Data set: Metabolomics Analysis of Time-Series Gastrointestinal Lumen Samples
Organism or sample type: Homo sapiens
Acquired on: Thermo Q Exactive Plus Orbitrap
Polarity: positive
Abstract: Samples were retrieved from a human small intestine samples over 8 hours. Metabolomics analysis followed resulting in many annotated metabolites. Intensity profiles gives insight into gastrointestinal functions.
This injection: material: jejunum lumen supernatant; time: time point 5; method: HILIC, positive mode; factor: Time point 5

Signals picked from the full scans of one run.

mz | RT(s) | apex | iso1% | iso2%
450.3229 | 384 | 2.7e5 | - | -
477.3694 | 384 | 2.3e5 | - | -
509.3599 | 384 | 8.7e5 | - | -
546.3299 | 384 | 7.4e5 | 30 | -
454.2938 | 384 | 4.3e5 | 29 | -
166.0867 | 385 | 3.6e5 | - | -
427.2928 | 385 | 2.9e5 | 41 | -
734.3987 | 385 | 2.8e5 | - | -
92.0371 | 385 | 2.7e5 | - | -
462.2348 | 385 | 1.9e5 | - | -
269.0887 | 385 | 2.3e6 | 12 | -
83.0605 | 385 | 1.5e6 | - | -
122.0967 | 386 | 1.9e6 | - | -
60.0560 | 386 | 1.3e6 | - | -
139.1233 | 386 | 7.9e5 | - | -
113.1076 | 386 | 6.9e5 | - | -
88.1123 | 386 | 6.9e5 | - | -
291.0708 | 386 | 6.4e5 | - | -
314.1467 | 386 | 5.8e5 | 14 | -
195.1232 | 386 | 3.4e5 | - | -
111.0919 | 386 | 1.2e6 | - | -
214.1453 | 386 | 5.9e5 | - | -
759.2888 | 386 | 5.7e5 | 47 | -
313.1263 | 386 | 2.8e5 | - | -
519.3111 | 386 | 2.6e5 | - | -
307.0447 | 386 | 2.4e5 | - | -
521.0939 | 387 | 5.0e5 | 20 | -
214.1091 | 387 | 2.4e5 | - | -
102.1280 | 387 | 8.3e5 | - | -
464.2841 | 388 | 4.0e5 | 36 | -
263.1432 | 388 | 3.7e5 | - | -
148.0608 | 388 | 2.9e5 | - | -
77.0387 | 388 | 1.6e6 | - | -
597.2890 | 388 | 1.0e6 | 34 | 10
139.1233 | 388 | 7.9e5 | - | -
146.9807 | 388 | 6.1e5 | - | -
101.0793 | 388 | 4.9e5 | - | -
431.3852 | 388 | 3.5e5 | 27 | -
382.2012 | 388 | 2.4e5 | - | -
482.2948 | 388 | 2.1e5 | - | -
214.0302 | 389 | 5.6e5 | - | -
95.0494 | 389 | 4.9e5 | - | -
207.1388 | 389 | 2.9e5 | - | -
170.0968 | 389 | 2.5e5 | - | -
76.0759 | 389 | 2.5e5 | - | -
105.0450 | 389 | 2.1e5 | - | -
123.1000 | 389 | 2.1e5 | - | -
83.0606 | 389 | 1.5e6 | 9 | -
113.1076 | 390 | 8.1e5 | - | -
60.0447 | 390 | 7.4e5 | - | -
261.0954 | 390 | 2.2e5 | - | -
122.0967 | 390 | 1.7e6 | - | -
218.1393 | 390 | 6.0e5 | 10 | -
111.0919 | 390 | 1.4e6 | - | -
364.2237 | 391 | 3.4e5 | - | -
146.1180 | 392 | 5.0e5 | - | -
480.1487 | 392 | 6.2e5 | 21 | -
475.1934 | 392 | 5.9e5 | 24 | -
92.0371 | 392 | 3.0e5 | - | -
464.1929 | 392 | 2.7e5 | 28 | -
350.2060 | 392 | 2.5e5 | - | -
496.1224 | 392 | 2.3e5 | - | -
88.1123 | 393 | 6.3e5 | 10 | -
386.2773 | 393 | 3.4e5 | - | -
526.3154 | 393 | 1.2e6 | 28 | -
212.0926 | 393 | 5.4e5 | - | -
570.3416 | 393 | 2.2e5 | - | -
548.2978 | 393 | 2.0e5 | - | -
362.1457 | 393 | 1.8e5 | - | -
72.0810 | 394 | 2.9e5 | - | -
77.0387 | 394 | 1.6e6 | - | -
382.2460 | 394 | 2.5e5 | - | -
343.2640 | 394 | 1.9e5 | - | -
214.0341 | 395 | 6.1e5 | 12 | -
75.1000 | 396 | 3.5e5 | - | -
317.0853 | 396 | 3.0e5 | - | -
60.0447 | 396 | 6.5e5 | - | -
522.2839 | 396 | 3.5e5 | - | -
584.3447 | 396 | 3.2e5 | 32 | -
498.2838 | 396 | 2.8e5 | 28 | -
152.0571 | 397 | 1.9e6 | 4 | -
77.0386 | 397 | 1.7e6 | 9 | -
164.1285 | 397 | 3.1e5 | - | -
174.0391 | 397 | 2.5e5 | - | -
102.1279 | 397 | 7.9e5 | - | -
512.3456 | 397 | 4.3e5 | 24 | -
337.2745 | 397 | 3.6e5 | - | -
597.3048 | 397 | 2.6e5 | - | -
534.3282 | 398 | 1.9e5 | 35 | -
214.1481 | 398 | 6.8e5 | 11 | -
77.0387 | 398 | 1.8e6 | - | -
601.3366 | 398 | 4.5e5 | - | -
583.3256 | 398 | 3.8e5 | - | -
139.1233 | 399 | 1.2e6 | - | -
599.3207 | 399 | 6.3e5 | 30 | -
581.3101 | 399 | 4.3e5 | 34 | -
145.1339 | 399 | 3.3e5 | - | -
252.0345 | 399 | 3.1e5 | - | -
621.3023 | 399 | 2.5e5 | 34 | -
274.0168 | 399 | 1.8e5 | - | -
118.0654 | 400 | 2.4e6 | - | -
118.0865 | 400 | 1.9e6 | - | -
611.4144 | 400 | 1.9e5 | - | -
619.2869 | 401 | 4.8e5 | 35 | -
642.3627 | 401 | 2.7e5 | 30 | -
337.2745 | 401 | 1.9e5 | - | -
597.3049 | 401 | 1.7e6 | 24 | -
579.2943 | 401 | 1.3e6 | 29 | -
102.1280 | 401 | 9.1e5 | - | -
248.1611 | 401 | 3.1e5 | - | -
614.3311 | 401 | 2.2e5 | - | -
203.1032 | 401 | 2.0e5 | - | -
522.2454 | 401 | 2.0e5 | - | -
573.3049 | 402 | 2.4e6 | 28 | 6
555.2942 | 402 | 2.3e6 | 27 | 6
150.1129 | 402 | 6.0e5 | - | -
618.3631 | 402 | 4.2e5 | 30 | -
362.2082 | 402 | 3.2e5 | 13 | -
313.2744 | 402 | 2.3e5 | - | -
595.2874 | 402 | 7.6e5 | 26 | -
542.2910 | 402 | 2.1e5 | - | -
198.1773 | 402 | 2.0e5 | - | -
214.0745 | 403 | 4.9e5 | - | -
316.2238 | 403 | 4.4e5 | 20 | -
617.2702 | 403 | 2.4e5 | - | -
374.2771 | 403 | 2.3e5 | - | -
391.2852 | 403 | 1.9e5 | - | -
577.2786 | 403 | 1.8e5 | - | -
118.0865 | 403 | 2.1e6 | - | -
449.1640 | 403 | 4.3e5 | - | -
406.1142 | 403 | 4.2e5 | 19 | -
146.1180 | 403 | 2.3e5 | - | -
444.2087 | 403 | 1.8e5 | - | -
72.0809 | 404 | 4.0e5 | - | -
438.2609 | 404 | 1.9e6 | 22 | -
230.1870 | 404 | 4.2e5 | 16 | -
212.1398 | 404 | 2.1e5 | - | -
160.1813 | 405 | 2.1e5 | - | -
254.1619 | 405 | 9.7e5 | 14 | -
214.0319 | 405 | 6.0e5 | - | -
60.0447 | 405 | 5.3e5 | - | -
214.1503 | 405 | 3.7e5 | - | -
116.1073 | 405 | 3.1e5 | - | -
261.0589 | 406 | 1.6e6 | 10 | -
302.2083 | 406 | 7.6e5 | 13 | -
496.3276 | 406 | 3.2e5 | 38 | -
324.1903 | 406 | 3.1e5 | - | -
499.1281 | 406 | 2.5e5 | 11 | -
256.1037 | 406 | 2.1e5 | - | -
72.0810 | 406 | 4.3e5 | - | -
277.0327 | 406 | 2.1e5 | - | -
83.0606 | 406 | 9.2e5 | - | -
369.1166 | 406 | 6.0e5 | 15 | -
115.1233 | 406 | 6.0e5 | - | -
265.1554 | 406 | 5.4e5 | 16 | -
214.0353 | 407 | 4.9e5 | - | -
393.2141 | 407 | 4.7e5 | 17 | -
450.1771 | 407 | 4.0e5 | 27 | -
415.1963 | 408 | 2.5e5 | - | -
118.0655 | 408 | 2.3e6 | - | -
102.1280 | 408 | 9.9e5 | - | -
122.0967 | 408 | 6.7e5 | - | -
231.1710 | 408 | 1.8e6 | 11 | -
100.1123 | 408 | 3.2e5 | - | -
146.1655 | 409 | 3.4e5 | - | -
117.1389 | 409 | 1.9e5 | - | -
88.1123 | 409 | 6.4e5 | - | -
77.0387 | 410 | 1.7e6 | - | -
214.0355 | 410 | 4.9e5 | - | -
114.0916 | 410 | 4.6e5 | - | -
331.0646 | 410 | 3.1e5 | - | -
382.2014 | 410 | 2.5e5 | - | -
354.1404 | 411 | 1.6e6 | 13 | -
399.1773 | 411 | 8.9e5 | - | -
88.1123 | 411 | 5.9e5 | - | -
511.3756 | 411 | 4.7e5 | 27 | -
556.3500 | 411 | 4.4e5 | - | -
80.9480 | 411 | 3.8e5 | - | -
316.2239 | 411 | 3.5e5 | - | -
336.1301 | 411 | 2.2e5 | - | -
122.0814 | 411 | 2.1e5 | - | -
383.4008 | 411 | 2.0e5 | - | -
113.1076 | 411 | 1.9e6 | - | -
256.1035 | 411 | 1.9e6 | 8 | -
326.1091 | 411 | 7.1e5 | 17 | -
115.1233 | 411 | 6.8e5 | - | -
513.3007 | 411 | 5.8e5 | 31 | -
162.0554 | 411 | 5.6e5 | - | -
336.1927 | 411 | 4.6e5 | 14 | -
116.1073 | 411 | 4.4e5 | - | -
239.0770 | 411 | 3.8e5 | - | -
100.1123 | 411 | 3.5e5 | - | -
302.2081 | 411 | 2.1e5 | - | -
129.1026 | 411 | 1.8e5 | - | -
122.0967 | 412 | 5.4e5 | - | -
214.1501 | 412 | 4.3e5 | - | -
75.1000 | 412 | 7.0e5 | - | -
295.1662 | 412 | 5.7e5 | 17 | -
544.3720 | 413 | 2.9e5 | 22 | -
273.0611 | 413 | 2.7e5 | - | -
